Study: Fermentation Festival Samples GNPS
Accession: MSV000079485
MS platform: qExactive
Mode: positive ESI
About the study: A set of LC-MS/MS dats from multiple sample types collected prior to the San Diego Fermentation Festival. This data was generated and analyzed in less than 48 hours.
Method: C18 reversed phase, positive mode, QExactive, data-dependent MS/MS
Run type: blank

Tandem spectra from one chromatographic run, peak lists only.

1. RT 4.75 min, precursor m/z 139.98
ms2 = [(139.982, 70), (116.966, 100), (111.969, 3)]

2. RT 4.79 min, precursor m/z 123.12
ms2 = [(123.117, 100), (118.035, 5), (117.966, 11), (116.966, 7), (100.025, 36)]

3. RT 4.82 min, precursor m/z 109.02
ms2 = [(109.101, 100), (109.085, 15), (109.076, 41), (109.065, 52)]

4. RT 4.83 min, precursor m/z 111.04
ms2 = [(111.092, 18), (111.081, 100), (111.044, 61)]

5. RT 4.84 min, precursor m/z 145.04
ms2 = [(122.019, 100), (121.966, 59), (104.009, 5), (103.956, 11)]

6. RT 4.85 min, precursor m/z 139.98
ms2 = [(139.982, 71), (116.966, 100), (111.969, 4)]

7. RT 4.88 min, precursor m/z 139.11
ms2 = [(139.112, 100), (131.974, 6), (121.101, 39), (121.029, 92), (116.972, 11), (115.970, 95), (113.964, 38), (111.080, 5)]

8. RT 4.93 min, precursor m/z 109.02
ms2 = [(109.101, 100), (109.076, 46), (109.065, 49)]

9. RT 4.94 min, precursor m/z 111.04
ms2 = [(105.566, 100)]

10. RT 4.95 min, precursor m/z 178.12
ms2 = [(178.122, 100), (172.952, 3), (154.942, 2), (150.026, 10), (119.049, 32), (105.130, 2)]

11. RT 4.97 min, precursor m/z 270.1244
ms2 = [(270.125, 11), (252.114, 100), (212.084, 59), (176.143, 41)]

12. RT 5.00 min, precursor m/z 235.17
ms2 = [(235.169, 100), (219.756, 2), (218.112, 2), (217.195, 10), (179.106, 19), (152.094, 3), (140.850, 2), (133.064, 3), (121.102, 2)]

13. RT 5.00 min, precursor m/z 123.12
ms2 = [(123.117, 100), (118.036, 5), (117.966, 7), (100.025, 30)]

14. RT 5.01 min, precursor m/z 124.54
ms2 = [(116.730, 47), (107.086, 100), (107.050, 66), (103.451, 57)]

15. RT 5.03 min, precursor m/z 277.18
ms2 = [(277.179, 7), (259.169, 5), (235.169, 6), (221.117, 23), (203.106, 21), (165.055, 100), (147.044, 60)]

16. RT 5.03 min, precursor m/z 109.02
ms2 = [(109.101, 100), (109.084, 14), (109.076, 38), (109.065, 47)]

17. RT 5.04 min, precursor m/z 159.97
ms2 = [(159.970, 5), (141.959, 13), (131.974, 23), (113.964, 100)]

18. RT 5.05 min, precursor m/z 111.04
ms2 = [(111.092, 20), (111.081, 100), (111.055, 7), (111.044, 48)]

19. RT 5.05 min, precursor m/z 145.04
ms2 = [(122.019, 100), (121.966, 71), (104.009, 6), (103.956, 11)]

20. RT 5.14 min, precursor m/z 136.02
ms2 = [(136.021, 100), (108.090, 2)]

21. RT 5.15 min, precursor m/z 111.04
ms2 = [(111.092, 16), (111.081, 100), (111.044, 53), (109.614, 3)]

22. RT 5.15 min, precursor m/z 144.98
ms2 = [(144.982, 2), (122.019, 100), (121.966, 83), (104.009, 4), (103.956, 12)]

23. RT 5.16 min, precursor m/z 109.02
ms2 = [(109.101, 100), (109.076, 43), (109.065, 40)]

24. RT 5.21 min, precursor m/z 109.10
ms2 = [(109.101, 100), (107.085, 4)]

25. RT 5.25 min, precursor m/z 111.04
ms2 = [(111.092, 30), (111.081, 100), (111.044, 56)]

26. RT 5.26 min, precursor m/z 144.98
ms2 = [(144.982, 3), (122.019, 100), (121.966, 93), (104.009, 5), (103.956, 14)]

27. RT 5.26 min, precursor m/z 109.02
ms2 = [(101.099, 100)]

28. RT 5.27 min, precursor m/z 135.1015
ms2 = [(117.070, 3), (107.086, 100), (107.049, 22), (105.070, 8)]

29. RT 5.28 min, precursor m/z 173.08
ms2 = [(173.078, 83), (150.014, 100), (149.940, 44), (132.003, 34), (131.930, 34), (131.085, 3), (122.019, 45), (111.044, 3), (105.071, 3), (104.009, 3)]

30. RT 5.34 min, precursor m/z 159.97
ms2 = [(159.969, 9), (141.959, 12), (131.974, 24), (130.093, 2), (113.964, 100)]

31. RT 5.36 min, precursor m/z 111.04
ms2 = [(101.531, 100)]

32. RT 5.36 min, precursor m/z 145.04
ms2 = [(122.019, 99), (121.966, 100), (104.009, 4), (103.956, 15)]

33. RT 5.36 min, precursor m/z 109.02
ms2 = [(107.086, 100)]

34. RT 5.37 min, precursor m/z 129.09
ms2 = [(129.091, 37), (111.969, 100), (111.117, 8), (111.081, 53), (101.060, 15)]

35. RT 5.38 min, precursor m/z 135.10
ms2 = [(109.065, 13), (107.086, 100), (107.049, 17), (105.070, 6)]

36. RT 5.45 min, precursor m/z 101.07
ms2 = [(101.079, 100), (101.071, 42), (101.060, 62)]

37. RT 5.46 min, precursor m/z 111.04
ms2 = [(101.619, 100)]

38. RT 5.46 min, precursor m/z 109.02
ms2 = [(107.086, 71), (107.050, 100)]

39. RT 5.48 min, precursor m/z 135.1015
ms2 = [(115.906, 3), (107.086, 100), (107.049, 19), (105.070, 8)]

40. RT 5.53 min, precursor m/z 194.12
ms2 = [(194.117, 100), (170.973, 16), (156.957, 1), (153.127, 2), (142.978, 2), (141.970, 11), (141.816, 1), (136.112, 4), (135.044, 39), (113.080, 1), (111.969, 2), (107.049, 2)]
